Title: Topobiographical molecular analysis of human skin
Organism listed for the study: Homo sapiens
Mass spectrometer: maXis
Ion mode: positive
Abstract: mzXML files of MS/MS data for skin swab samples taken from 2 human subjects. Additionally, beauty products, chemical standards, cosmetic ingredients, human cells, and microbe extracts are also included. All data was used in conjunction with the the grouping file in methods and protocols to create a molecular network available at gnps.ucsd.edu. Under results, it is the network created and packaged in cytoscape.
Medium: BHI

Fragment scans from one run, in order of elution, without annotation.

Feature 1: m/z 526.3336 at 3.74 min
mass & height \\
230.096 & 1000 \\
480.328 & 851 \\
185.098 & 591 \\
482.342 & 540 \\
422.265 & 319 \\
403.245 & 247 \\
277.218 & 223 \\
232.097 & 208 \\
462.317 & 208 \\
186.107 & 206 \\

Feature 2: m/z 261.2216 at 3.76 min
mass & height \\
186.107 & 1000 \\
187.111 & 425 \\
127.033 & 362 \\
185.099 & 316 \\
130.934 & 140 \\
102.047 & 124 \\
218.946 & 120 \\
232.092 & 118 \\
123.115 & 113 \\
189.051 & 113 \\

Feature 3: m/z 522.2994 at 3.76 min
mass & height \\
480.326 & 1000 \\
185.100 & 750 \\
482.344 & 743 \\
230.096 & 666 \\
522.304 & 618 \\
478.308 & 477 \\
462.318 & 356 \\
481.328 & 278 \\
231.102 & 260 \\
186.107 & 253 \\

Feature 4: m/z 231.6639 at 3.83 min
mass & height \\
230.099 & 1000 \\
186.107 & 956 \\
127.034 & 320 \\
133.933 & 140 \\
128.039 & 136 \\
187.105 & 129 \\
189.133 & 121 \\
193.919 & 118 \\
188.101 & 116 \\
229.165 & 116 \\

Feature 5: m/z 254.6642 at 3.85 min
mass & height \\
230.097 & 1000 \\
186.107 & 784 \\
127.033 & 368 \\
232.094 & 110 \\
163.148 & 97 \\
129.027 & 88 \\
173.134 & 87 \\
95.087 & 84 \\
187.112 & 82 \\
161.133 & 77 \\

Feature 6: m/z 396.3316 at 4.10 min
mass & height \\
396.334 & 1000 \\
312.098 & 481 \\
154.931 & 465 \\
254.910 & 403 \\
330.817 & 395 \\
376.206 & 395 \\
307.864 & 380 \\
203.130 & 364 \\
305.235 & 349 \\
337.046 & 349 \\

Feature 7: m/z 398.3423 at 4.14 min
mass & height \\
398.344 & 1000 \\
295.806 & 136 \\
353.846 & 129 \\
301.114 & 123 \\
210.899 & 120 \\
391.334 & 118 \\
337.993 & 114 \\
353.020 & 109 \\
289.105 & 101 \\
353.367 & 98 \\

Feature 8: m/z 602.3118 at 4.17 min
mass & height \\
457.276 & 1000 \\
454.246 & 398 \\
584.300 & 351 \\
586.325 & 343 \\
308.090 & 328 \\
279.235 & 317 \\
230.096 & 310 \\
185.036 & 306 \\
280.236 & 306 \\
277.222 & 273 \\

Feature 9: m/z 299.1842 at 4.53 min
mass & height \\
299.184 & 1000 \\
240.232 & 202 \\
132.086 & 117 \\
186.098 & 112 \\
137.032 & 109 \\
149.132 & 105 \\
258.053 & 102 \\
94.861 & 98 \\
145.067 & 90 \\
280.929 & 90 \\

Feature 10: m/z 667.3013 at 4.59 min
mass & height \\
667.298 & 1000 \\
602.779 & 450 \\
220.177 & 440 \\
603.281 & 392 \\
603.774 & 356 \\
440.301 & 214 \\
635.988 & 201 \\
508.844 & 197 \\
422.199 & 184 \\
565.277 & 181 \\

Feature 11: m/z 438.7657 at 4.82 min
mass & height \\
424.774 & 1000 \\
438.769 & 471 \\
380.223 & 348 \\
402.775 & 247 \\
375.740 & 240 \\
425.278 & 238 \\
416.252 & 215 \\
156.081 & 213 \\
389.228 & 208 \\
110.073 & 201 \\

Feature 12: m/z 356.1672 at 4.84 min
mass & height \\
356.169 & 1000 \\
335.831 & 442 \\
306.134 & 283 \\
303.134 & 276 \\
350.822 & 254 \\
198.082 & 247 \\
301.821 & 240 \\
211.069 & 233 \\
334.651 & 233 \\
108.048 & 223 \\

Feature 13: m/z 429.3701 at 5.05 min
mass & height \\
429.371 & 1000 \\
371.322 & 289 \\
352.287 & 245 \\
319.205 & 176 \\
156.080 & 168 \\
395.188 & 162 \\
402.021 & 162 \\
373.237 & 157 \\
359.190 & 148 \\
322.749 & 143 \\

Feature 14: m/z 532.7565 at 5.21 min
mass & height \\
532.760 & 1000 \\
379.212 & 387 \\
379.716 & 368 \\
468.239 & 288 \\
469.727 & 210 \\
253.137 & 182 \\
370.202 & 182 \\
370.702 & 167 \\
380.216 & 167 \\
301.149 & 154 \\

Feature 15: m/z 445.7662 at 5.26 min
mass & height \\
431.766 & 1000 \\
432.264 & 606 \\
396.230 & 455 \\
445.764 & 413 \\
443.386 & 387 \\
156.079 & 292 \\
347.704 & 268 \\
110.070 & 245 \\
433.268 & 223 \\
383.238 & 215 \\

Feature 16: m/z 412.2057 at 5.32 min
mass & height \\
282.131 & 1000 \\
191.080 & 230 \\
380.209 & 222 \\
264.119 & 183 \\
314.134 & 183 \\
119.087 & 177 \\
410.362 & 158 \\
273.127 & 150 \\
323.232 & 111 \\
337.010 & 111 \\

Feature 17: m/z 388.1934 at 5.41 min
mass & height \\
388.193 & 1000 \\
290.116 & 295 \\
291.136 & 274 \\
281.113 & 82 \\
189.096 & 67 \\
292.138 & 60 \\
311.129 & 56 \\
385.356 & 54 \\
275.112 & 50 \\
252.108 & 46 \\

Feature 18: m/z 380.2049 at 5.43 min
mass & height \\
380.204 & 1000 \\
282.132 & 306 \\
273.126 & 183 \\
284.144 & 164 \\
264.116 & 162 \\
342.777 & 118 \\
277.165 & 116 \\
267.123 & 113 \\
129.025 & 106 \\
167.014 & 104 \\

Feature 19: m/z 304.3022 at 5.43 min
mass & height \\
304.304 & 1000 \\
212.238 & 357 \\
213.242 & 153 \\
279.963 & 86 \\
257.900 & 81 \\
192.054 & 77 \\
185.044 & 76 \\
279.022 & 76 \\
302.154 & 76 \\
117.992 & 74 \\

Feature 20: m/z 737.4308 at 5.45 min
mass & height \\
333.256 & 1000 \\
220.169 & 941 \\
387.175 & 461 \\
719.407 & 264 \\
709.439 & 248 \\
721.426 & 227 \\
497.292 & 219 \\
388.165 & 208 \\
334.258 & 205 \\
737.430 & 205 \\

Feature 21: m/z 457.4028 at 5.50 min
mass & height \\
457.404 & 1000 \\
398.330 & 296 \\
380.318 & 122 \\
399.333 & 49 \\
116.074 & 25 \\
400.336 & 19 \\
381.319 & 19 \\
265.255 & 13 \\
394.168 & 12 \\
97.100 & 11 \\

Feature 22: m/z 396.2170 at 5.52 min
mass & height \\
298.143 & 1000 \\
266.142 & 275 \\
259.131 & 273 \\
197.156 & 223 \\
269.079 & 201 \\
179.113 & 198 \\
289.138 & 190 \\
214.123 & 182 \\
196.110 & 176 \\
363.712 & 174 \\

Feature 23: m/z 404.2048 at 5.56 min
mass & height \\
274.132 & 1000 \\
372.210 & 609 \\
372.703 & 359 \\
396.213 & 237 \\
298.134 & 190 \\
204.086 & 166 \\
371.192 & 166 \\
178.066 & 161 \\
174.057 & 158 \\
388.691 & 158 \\

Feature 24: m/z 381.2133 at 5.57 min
mass & height \\
283.139 & 1000 \\
381.214 & 176 \\
259.128 & 146 \\
268.138 & 86 \\
282.126 & 86 \\
295.204 & 56 \\
333.184 & 46 \\
379.183 & 45 \\
171.072 & 41 \\
234.133 & 40 \\

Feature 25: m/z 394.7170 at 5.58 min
mass & height \\
298.143 & 1000 \\
387.214 & 384 \\
297.147 & 380 \\
394.719 & 364 \\
315.165 & 314 \\
296.126 & 302 \\
265.130 & 285 \\
189.081 & 260 \\
277.026 & 256 \\
360.930 & 256 \\

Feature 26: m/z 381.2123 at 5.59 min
mass & height \\
283.140 & 1000 \\
381.212 & 360 \\
379.186 & 82 \\
372.214 & 75 \\
284.139 & 72 \\
379.688 & 71 \\
295.193 & 69 \\
268.130 & 68 \\
379.254 & 67 \\
214.079 & 65 \\

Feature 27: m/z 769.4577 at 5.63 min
mass & height \\
389.189 & 1000 \\
266.152 & 535 \\
577.401 & 513 \\
282.250 & 471 \\
169.133 & 460 \\
478.332 & 323 \\
325.189 & 315 \\
460.223 & 273 \\
479.350 & 267 \\
390.192 & 256 \\

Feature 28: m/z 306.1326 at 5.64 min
mass & height \\
304.303 & 1000 \\
212.236 & 197 \\
237.082 & 134 \\
118.070 & 124 \\
191.102 & 124 \\
231.057 & 124 \\
282.869 & 119 \\
295.187 & 119 \\
302.904 & 117 \\
181.868 & 112 \\

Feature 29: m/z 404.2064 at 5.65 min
mass & height \\
274.133 & 1000 \\
372.206 & 182 \\
306.131 & 124 \\
275.134 & 81 \\
372.711 & 64 \\
404.204 & 52 \\
265.123 & 52 \\
205.107 & 37 \\
276.133 & 29 \\
196.106 & 27 \\

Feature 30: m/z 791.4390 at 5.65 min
mass & height \\
791.436 & 1000 \\
727.438 & 924 \\
728.444 & 636 \\
531.292 & 384 \\
375.237 & 258 \\
322.174 & 224 \\
376.238 & 182 \\
788.410 & 168 \\
532.293 & 136 \\
533.301 & 132 \\
